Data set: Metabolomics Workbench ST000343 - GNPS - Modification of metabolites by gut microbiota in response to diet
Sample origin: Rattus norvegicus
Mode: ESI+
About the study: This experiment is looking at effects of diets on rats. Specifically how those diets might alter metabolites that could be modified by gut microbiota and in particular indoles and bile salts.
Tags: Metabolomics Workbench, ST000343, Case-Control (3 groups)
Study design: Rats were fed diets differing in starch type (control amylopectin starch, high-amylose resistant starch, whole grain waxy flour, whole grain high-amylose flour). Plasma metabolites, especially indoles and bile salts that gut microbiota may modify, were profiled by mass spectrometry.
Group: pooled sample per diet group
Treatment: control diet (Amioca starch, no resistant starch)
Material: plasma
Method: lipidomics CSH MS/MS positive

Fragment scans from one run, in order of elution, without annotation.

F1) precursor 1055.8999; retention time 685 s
mz,intensity
55.075,8
78.071,9
88.958,11
241.739,18
271.104,11
405.459,8
421.203,28
461.346,11
477.253,36
491.813,10
533.318,41
533.368,11
589.427,9
623.023,9
659.056,8
701.538,13
720.628,8
722.026,8
737.761,8
757.608,70
760.729,10
785.603,100
785.938,12
786.609,29
797.526,10
870.273,12
968.270,8
1018.672,8

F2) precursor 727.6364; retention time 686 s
mz,intensity
43.946,7
66.062,8
141.062,8
153.052,10
210.800,8
226.156,7
230.151,6
257.922,9
301.756,6
337.141,7
361.302,31
361.413,7
364.331,7
413.383,7
455.652,7
464.188,7
465.526,7
467.995,7
477.809,7
515.453,7
605.766,8
637.339,7
660.316,6
717.588,7
727.635,100

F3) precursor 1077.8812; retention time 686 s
mz,intensity
43.045,14
105.090,10
200.250,12
205.226,11
208.977,14
219.843,11
237.755,10
271.854,10
298.084,11
321.116,19
361.671,11
363.980,11
378.734,11
502.737,12
556.022,10
572.669,11
602.041,32
608.582,10
616.586,10
629.691,16
650.120,13
791.486,13
818.127,21
854.828,16
873.342,14
878.818,11
1067.098,11
1077.873,100

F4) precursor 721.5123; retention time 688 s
mz,intensity
43.041,9
45.034,8
59.063,100
110.089,8
137.048,12
153.878,9
187.976,9
200.133,8
217.795,8
225.862,9
233.733,9
238.030,8
246.171,27
264.848,13
303.825,8
397.267,76
397.361,8
412.242,10
444.266,10
464.459,10
538.859,8
562.310,8
575.572,9
608.267,11
608.939,11
650.559,9
657.683,9
663.452,20

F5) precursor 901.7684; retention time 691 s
mz,intensity
41.944,27
128.828,25
147.136,27
215.774,26
219.868,29
224.807,24
305.086,24
334.090,23
337.700,23
353.816,29
359.969,23
418.800,29
478.938,23
540.801,42
552.625,48
560.460,24
601.502,100
602.516,68
603.542,97
603.801,25
613.225,25
627.531,37
628.567,24
701.817,23
711.954,41
780.182,26
796.648,37
817.656,26

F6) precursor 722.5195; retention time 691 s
mz,intensity
59.062,100
60.082,67
119.033,8
122.931,7
190.109,7
197.183,7
203.180,18
242.267,7
252.110,7
259.234,7
272.034,8
303.045,8
329.181,7
367.341,8
397.272,19
462.774,11
462.826,7
495.258,22
518.430,8
525.359,9
536.835,7
571.900,8
607.415,12
624.800,7
663.458,29
664.463,8
701.416,7
704.693,21

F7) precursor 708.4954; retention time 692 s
mz,intensity
45.048,100
114.910,10
128.086,9
130.883,9
133.081,16
192.048,16
229.216,9
257.832,9
283.744,9
320.807,9
342.769,14
350.013,10
353.331,11
380.279,11
409.315,32
417.073,9
418.165,10
436.332,10
447.134,9
462.546,8
474.354,10
480.781,11
512.510,9
517.373,9
555.553,9
609.703,9
610.554,9
646.450,24

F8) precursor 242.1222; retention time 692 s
mz,intensity
47.026,11
50.957,11
62.989,74
67.038,43
71.066,49
77.036,100
77.093,11
78.058,11
93.058,32
93.092,16
106.066,67
150.038,56
150.092,13
151.156,11
176.219,13
180.168,12
182.083,17

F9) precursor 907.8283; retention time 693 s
mz,intensity
71.083,14
81.939,5
105.897,12
111.038,5
111.060,8
126.865,13
150.021,5
190.866,100
190.964,10
191.032,14
326.179,5
355.261,11
514.974,5
552.535,5
575.435,5
608.594,5
634.564,16
641.508,5
682.547,5
805.905,5
806.012,6
811.569,5
819.740,5
850.879,6
850.943,6
860.306,5
878.972,5
907.841,20

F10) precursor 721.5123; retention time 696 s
mz,intensity
59.062,100
78.061,6
79.902,5
126.046,6
207.766,5
216.272,5
224.974,5
232.182,5
249.798,5
297.184,5
304.917,5
397.272,32
410.422,5
421.483,5
466.654,5
471.081,5
476.091,5
501.944,6
520.459,5
531.660,5
533.924,4
550.323,5
573.591,5
580.533,16
609.220,5
682.074,5
691.885,6
696.801,6

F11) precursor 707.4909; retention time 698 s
mz,intensity
45.045,100
75.899,5
101.102,8
125.105,5
151.921,6
199.194,5
200.024,5
221.039,12
239.846,15
241.936,5
247.019,5
250.189,6
266.705,4
318.044,4
406.026,4
424.205,9
443.291,5
463.681,5
493.177,7
522.750,9
522.807,5
536.369,5
624.369,5
643.445,14
663.412,9
663.456,9
673.868,5
697.240,5

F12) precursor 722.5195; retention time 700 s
mz,intensity
59.061,100
59.927,4
111.892,4
155.050,4
204.213,4
214.914,4
232.984,4
298.879,4
308.721,4
327.976,4
334.362,7
347.293,14
370.795,6
378.455,4
395.048,4
395.367,5
396.088,11
397.280,16
495.272,9
551.322,6
561.275,5
568.785,5
597.973,4
603.879,5
619.356,5
637.585,4
663.448,12
665.319,7

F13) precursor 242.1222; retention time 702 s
mz,intensity
44.980,59
60.034,11
93.056,100
93.117,10
106.065,87
150.027,56
150.060,21
150.120,11
164.054,21
168.042,14
168.072,12
178.063,18
196.062,11
235.969,11

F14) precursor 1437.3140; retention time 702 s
mz,intensity
361.308,23
362.316,5
729.650,100
729.886,3
730.653,45

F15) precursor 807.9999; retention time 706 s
mz,intensity
65.978,11
76.873,10
109.993,12
140.919,16
146.872,11
201.840,13
223.855,11
239.185,10
240.758,10
244.094,10
260.052,12
263.304,13
296.745,15
321.774,12
342.195,11
378.466,13
415.432,10
506.727,12
514.735,12
564.369,12
577.724,12
602.364,25
602.419,10
607.449,10
682.602,11
715.235,29
778.666,10
807.995,100

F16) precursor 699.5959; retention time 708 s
mz,intensity
57.034,49
57.068,17
71.064,12
83.084,36
105.001,100
111.119,27
125.137,15
127.143,42
229.217,12
331.805,17
345.983,13
348.682,12
396.797,13
405.286,11
415.330,12
429.313,33
438.300,26
441.950,11
442.244,15
471.029,13
476.207,11
514.358,12
516.170,24
534.629,13
542.413,26
556.375,12
591.864,15
675.689,16

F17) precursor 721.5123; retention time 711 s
mz,intensity
47.037,4
59.062,100
60.077,10
140.884,4
154.058,4
204.016,5
225.228,4
257.242,5
283.111,11
332.182,5
362.378,4
369.249,4
397.294,4
404.431,5
409.692,4
440.755,4
540.130,4
540.182,4
579.517,8
583.196,4
607.383,15
607.419,12
607.562,5
610.756,4
623.520,4
625.458,5
643.197,3
657.095,4

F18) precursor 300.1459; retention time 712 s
mz,intensity
53.040,8
78.051,4
80.049,19
89.056,16
92.981,13
93.028,3
93.053,17
106.064,100
107.073,3
137.032,3
146.103,4
168.046,11
227.139,5
248.140,3
300.144,52

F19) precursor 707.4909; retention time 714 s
mz,intensity
45.044,100
45.073,14
64.097,6
132.848,7
147.994,6
274.750,6
298.315,6
353.979,6
355.675,5
371.968,6
378.739,10
407.335,7
410.110,5
422.308,6
451.249,5
461.665,5
490.833,6
495.016,6
498.588,7
499.804,9
526.505,5
548.100,6
551.339,8
557.160,6
607.416,12
652.008,6
655.168,6
678.828,7

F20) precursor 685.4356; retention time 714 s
mz,intensity
53.066,6
136.096,12
137.125,24
137.158,7
177.108,7
177.167,7
194.074,6
209.151,6
221.097,7
264.097,6
313.103,8
326.193,22
368.785,7
372.423,7
406.258,7
474.892,10
506.843,6
513.954,6
531.419,6
549.109,7
551.926,6
593.893,7
603.449,6
624.154,11
626.007,6
685.439,100

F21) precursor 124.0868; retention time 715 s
mz,intensity
42.033,100
42.242,21
48.879,15
55.221,16
61.628,17
66.409,25
68.089,17
71.413,16
94.798,15
101.721,19
109.439,16

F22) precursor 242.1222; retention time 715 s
mz,intensity
44.938,6
78.037,12
78.869,7
79.055,10
82.014,5
93.055,18
106.065,100
107.007,6
107.930,6
116.047,18
116.093,6
174.849,6
204.106,5

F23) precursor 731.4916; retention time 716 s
mz,intensity
69.044,100
69.083,17
77.092,6
101.051,6
184.090,9
233.225,6
313.014,6
348.252,7
423.218,12
427.257,17
428.778,12
479.697,9
482.233,15
496.114,8
510.891,6
558.502,6
566.225,6
569.560,7
573.511,10
576.067,6
607.382,8
617.983,7
621.945,6
639.791,17
712.867,6
724.549,51
724.635,9
725.904,7

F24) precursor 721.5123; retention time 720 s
mz,intensity
42.032,14
42.048,8
59.061,100
82.945,7
91.125,4
103.045,5
193.218,4
204.787,4
217.215,4
232.830,5
262.904,4
262.939,6
269.152,4
316.933,4
370.143,4
397.277,23
437.205,5
448.665,4
478.866,4
552.681,5
581.787,4
603.210,4
615.254,7
618.327,4
641.522,4
663.471,10
663.631,4
676.391,4

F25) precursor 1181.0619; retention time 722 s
mz,intensity
81.041,13
97.098,27
239.235,10
240.261,21
263.742,13
278.322,10
315.979,11
370.745,27
377.281,13
402.988,10
411.274,10
623.523,100
651.542,69
701.948,10
827.348,17
861.738,32
879.794,20
889.790,68
890.769,31
894.984,11
907.765,40
918.122,24
929.821,10
1140.441,10
1146.046,38
1146.181,13
1146.444,10
1147.045,22

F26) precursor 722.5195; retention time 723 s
mz,intensity
46.054,7
59.060,100
59.089,12
60.078,39
64.063,8
145.062,26
195.863,6
206.964,7
266.743,7
347.280,11
364.232,7
398.266,17
412.184,7
455.811,7
472.439,7
479.459,7
486.344,21
486.392,17
494.659,9
495.295,15
503.526,9
546.486,6
546.581,7
546.796,7
551.303,14
607.376,22
617.314,7
663.427,11

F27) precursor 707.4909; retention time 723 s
mz,intensity
45.044,100
45.066,16
103.910,11
111.112,11
112.136,6
181.071,6
192.900,6
255.028,6
257.723,6
327.705,6
349.240,6
399.835,6
433.872,7
438.322,6
454.207,6
495.246,7
495.303,6
539.511,5
541.022,7
551.352,10
591.054,5
603.679,7
629.601,10
656.537,8
666.211,6
670.580,5
672.289,6
687.594,12

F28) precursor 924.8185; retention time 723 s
mz,intensity
45.046,34
57.072,48
71.083,28
111.041,90
148.869,25
167.932,18
167.999,15
255.283,22
260.304,32
324.378,25
339.310,31
347.289,31
384.120,35
408.681,15
471.766,19
509.354,21
518.901,16
573.529,19
594.803,15
605.766,15
620.386,18
623.510,65
641.709,17
651.566,100
651.671,21
653.113,21
655.438,23
889.807,35

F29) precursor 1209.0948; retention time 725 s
mz,intensity
85.099,15
239.239,14
246.178,12
267.272,24
323.175,16
349.277,29
377.306,30
386.859,22
463.680,34
497.382,15
515.883,12
623.527,52
651.554,38
677.706,12
679.974,13
698.089,13
699.253,17
888.804,12
889.787,86
889.864,37
917.811,71
917.946,13
918.840,15
935.834,23
935.943,15
1174.044,100
1175.073,16
1196.059,13

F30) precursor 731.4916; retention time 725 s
mz,intensity
69.044,100
108.953,3
172.028,5
234.877,4
247.868,3
350.970,9
361.311,7
361.347,4
378.019,4
402.331,3
423.760,4
440.659,3
468.987,3
472.363,4
489.205,3
495.250,13
522.322,4
575.187,3
601.279,4
629.203,4
637.078,5
647.633,4
663.439,21
663.538,5
678.530,4
701.401,5
719.867,4
729.531,4

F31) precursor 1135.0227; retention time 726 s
mz,intensity
55.988,2
83.089,4
93.911,2
95.056,3
96.054,4
183.098,2
239.243,2
349.283,4
415.326,3
465.913,5
532.690,2
566.671,2
625.748,3
744.724,3
782.435,3
861.748,100
861.988,2
862.131,2
862.749,10
864.403,2
889.776,5
917.823,2
1048.590,2
1115.540,2
1117.995,17
1120.413,4
1135.024,5

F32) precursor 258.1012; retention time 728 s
mz,intensity
42.036,21
77.037,19
77.075,7
79.965,7
93.056,38
106.064,100
114.999,18
126.931,8
133.015,7
148.055,14
150.033,29
218.879,10
258.101,8

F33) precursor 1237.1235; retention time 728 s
mz,intensity
57.067,27
59.061,22
95.051,35
95.085,25
95.112,9
99.090,9
111.043,8
239.235,19
395.315,10
411.384,7
651.536,21
651.585,18
679.578,37
734.955,8
917.809,100
917.983,9
918.463,7
918.823,25
935.821,13
935.946,9
936.812,11
936.886,7
945.849,35
945.943,8
946.869,8
963.815,13
987.831,8
1130.309,14

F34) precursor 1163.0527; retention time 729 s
mz,intensity
95.050,15
111.047,6
239.236,4
349.272,10
623.533,6
651.551,8
861.749,45
862.742,6
889.782,100
890.023,4
890.795,11
907.794,2
1146.011,31
1146.326,2
1163.040,11

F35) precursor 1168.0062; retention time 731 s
mz,intensity
49.982,6
95.049,8
157.203,5
171.903,4
276.933,5
294.155,4
306.935,5
472.565,5
626.551,7
681.838,6
693.027,6
793.034,5
803.488,5
830.741,5
833.599,6
890.690,7
891.770,8
892.793,18
893.780,9
933.727,5
937.579,7
1001.488,6
1030.820,7
1032.831,4
1088.478,5
1103.899,4
1150.147,10
1168.009,100

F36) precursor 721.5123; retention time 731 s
mz,intensity
45.050,5
59.061,100
76.883,5
111.911,4
120.997,5
154.043,4
158.911,3
167.113,3
190.190,8
196.180,7
249.211,4
319.710,4
335.193,10
335.234,5
350.173,3
374.043,4
426.181,6
455.515,3
457.147,4
483.731,4
495.257,3
498.871,5
503.279,3
554.694,4
637.338,3
668.424,8
694.071,3
700.684,3

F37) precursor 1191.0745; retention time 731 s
mz,intensity
45.045,34
81.077,6
83.087,4
95.051,27
95.079,8
111.045,10
239.235,6
259.172,7
268.260,5
377.303,12
377.352,5
529.366,7
669.574,6
679.570,4
889.780,83
889.946,6
890.039,6
890.785,14
907.767,7
917.818,100
917.975,9
918.042,5
919.775,6
920.122,6
1174.062,32
1174.303,4
1175.001,6
1191.069,13

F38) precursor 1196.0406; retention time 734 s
mz,intensity
81.036,6
104.927,5
122.861,4
198.030,8
297.316,4
305.811,5
324.262,4
337.680,4
517.490,5
563.210,4
619.315,11
620.284,5
676.358,6
681.569,15
729.296,8
730.289,6
732.409,11
787.468,6
789.475,4
842.395,21
890.788,5
891.772,5
892.796,7
893.780,8
898.479,5
920.806,12
1178.266,4
1196.029,100

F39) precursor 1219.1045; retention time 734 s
mz,intensity
45.045,6
57.066,13
59.025,3
85.101,2
95.047,29
109.100,7
137.135,4
239.236,2
267.261,4
377.303,8
395.311,4
578.328,3
651.559,3
917.812,100
917.987,7
918.079,5
918.152,3
918.332,2
918.817,10
945.843,24
945.958,4
946.070,2
946.845,4
1000.773,2

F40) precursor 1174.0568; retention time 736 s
mz,intensity
81.038,18
95.053,82
111.113,13
372.001,13
377.327,21
420.703,10
429.314,9
473.728,20
474.016,10
489.373,20
534.762,12
539.739,56
577.061,33
651.547,17
690.067,23
745.817,10
779.170,11
889.791,100
890.811,9
897.544,10
917.827,90
917.924,16
918.121,10
920.681,13
964.893,11
976.956,11
1021.122,11
1074.520,10

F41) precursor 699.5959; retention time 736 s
mz,intensity
71.021,8
71.087,16
83.093,21
85.099,31
89.002,17
97.095,16
97.116,7
100.859,7
105.000,100
105.034,9
111.116,7
113.126,11
123.012,21
138.164,6
144.190,6
180.948,6
285.854,18
325.143,13
357.278,13
402.270,7
429.309,52
430.195,8
481.776,6
566.565,12
610.382,7
610.766,6
679.710,6
699.601,33

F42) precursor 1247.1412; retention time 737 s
mz,intensity
41.914,4
45.045,27
45.066,6
71.084,4
81.065,4
95.050,13
111.038,4
123.116,12
182.078,7
267.266,11
369.127,4
377.310,9
378.946,3
379.324,4
395.343,5
648.626,3
679.635,4
917.816,8
945.852,100
946.128,3
946.302,5
946.844,17
946.908,7
963.901,3
964.890,4
973.851,5
1106.176,6
1150.699,5

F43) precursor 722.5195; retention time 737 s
mz,intensity
43.055,7
52.940,8
59.059,100
94.870,7
178.821,7
204.081,8
207.207,26
221.868,7
227.055,20
311.135,8
332.087,7
372.723,8
421.247,7
433.130,8
470.844,7
475.292,10
539.206,7
544.876,7
551.343,27
563.594,9
580.555,8
582.705,7
607.390,56
610.259,12
622.532,9
663.441,28
671.116,8
713.007,7

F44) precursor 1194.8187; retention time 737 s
mz,intensity
57.069,14
57.089,14
177.933,45
223.795,11
261.220,14
561.083,11
563.218,19
564.206,14
619.249,19
646.916,11
700.518,11
729.282,36
731.410,66
731.480,22
785.362,22
787.466,18
841.401,47
889.749,14
890.755,15
891.824,31
892.777,16
897.483,34
899.571,13
899.656,13
921.833,23
1120.416,11
1177.064,29
1194.824,100

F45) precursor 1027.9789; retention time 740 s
mz,intensity
81.070,9
95.090,19
147.115,7
191.180,6
193.190,8
249.256,6
259.237,5
277.296,9
321.318,6
355.341,6
367.332,7
387.399,11
451.421,7
569.564,5
641.635,6
681.685,7
695.700,43
695.798,7
696.692,8
707.706,8
719.712,7
739.706,22
763.756,7
775.743,8
983.982,100
984.983,27
987.236,8
1027.965,28

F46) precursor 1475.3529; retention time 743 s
mz,intensity
95.050,31
95.071,12
145.947,9
228.103,15
267.017,9
272.005,8
285.742,25
295.157,8
317.293,18
320.714,10
354.271,10
694.011,9
707.666,9
796.437,10
861.551,9
889.786,73
890.073,10
892.503,12
895.050,8
912.716,14
917.809,100
1014.784,11
1055.606,9
1105.222,19
1105.282,18
1174.092,42
1175.082,14
1175.162,14

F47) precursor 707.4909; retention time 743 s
mz,intensity
45.045,100
63.913,6
109.096,12
133.100,6
175.146,17
179.996,6
254.972,5
275.236,6
289.969,7
307.964,6
328.704,6
332.788,7
339.814,6
347.063,6
361.277,6
375.844,6
467.264,11
518.940,11
524.479,6
590.076,6
605.722,5
606.330,6
607.396,9
609.971,6
642.948,6
676.838,8
684.005,5
693.541,6

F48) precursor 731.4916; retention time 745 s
mz,intensity
66.896,9
69.044,100
69.072,16
149.079,4
179.858,4
191.986,5
280.021,6
282.149,4
313.808,4
325.225,4
344.062,5
399.177,4
409.308,4
455.442,4
461.753,6
462.975,4
471.019,5
481.044,4
495.260,5
505.720,4
515.986,4
551.331,9
572.186,6
629.091,6
663.458,7
676.241,4
705.956,4
727.065,4

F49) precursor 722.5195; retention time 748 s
mz,intensity
59.061,100
60.080,46
67.097,6
100.036,6
134.180,6
137.859,9
175.113,13
175.214,6
209.123,15
260.914,6
313.665,6
340.652,6
397.295,6
408.925,6
419.154,6
508.499,6
551.330,15
600.320,17
600.409,9
607.385,22
626.941,6
641.667,7
648.729,6
663.456,20
663.501,9
667.383,6
689.615,7

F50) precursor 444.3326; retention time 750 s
mz,intensity
45.032,39
58.971,9
77.035,23
77.061,17
77.087,12
89.058,39
113.073,9
119.089,10
121.067,100
122.070,13
126.063,19
133.082,46
133.146,9
142.944,12
147.081,13
154.965,10
165.092,27
175.112,14
207.137,12
209.950,13
306.682,10
314.704,10
315.179,10
336.056,9
362.653,10
376.881,9
398.022,10
402.146,28

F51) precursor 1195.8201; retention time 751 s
mz,intensity
60.056,65
60.083,25
260.163,40
282.227,16
353.082,15
386.995,14
496.550,16
559.168,22
606.087,17
619.310,65
676.391,21
729.298,41
730.316,30
731.413,24
785.355,92
786.339,29
786.411,15
787.121,18
787.593,15
841.413,64
842.411,18
853.210,15
853.394,24
897.467,16
900.575,42
944.171,100
1045.814,15
1195.809,91
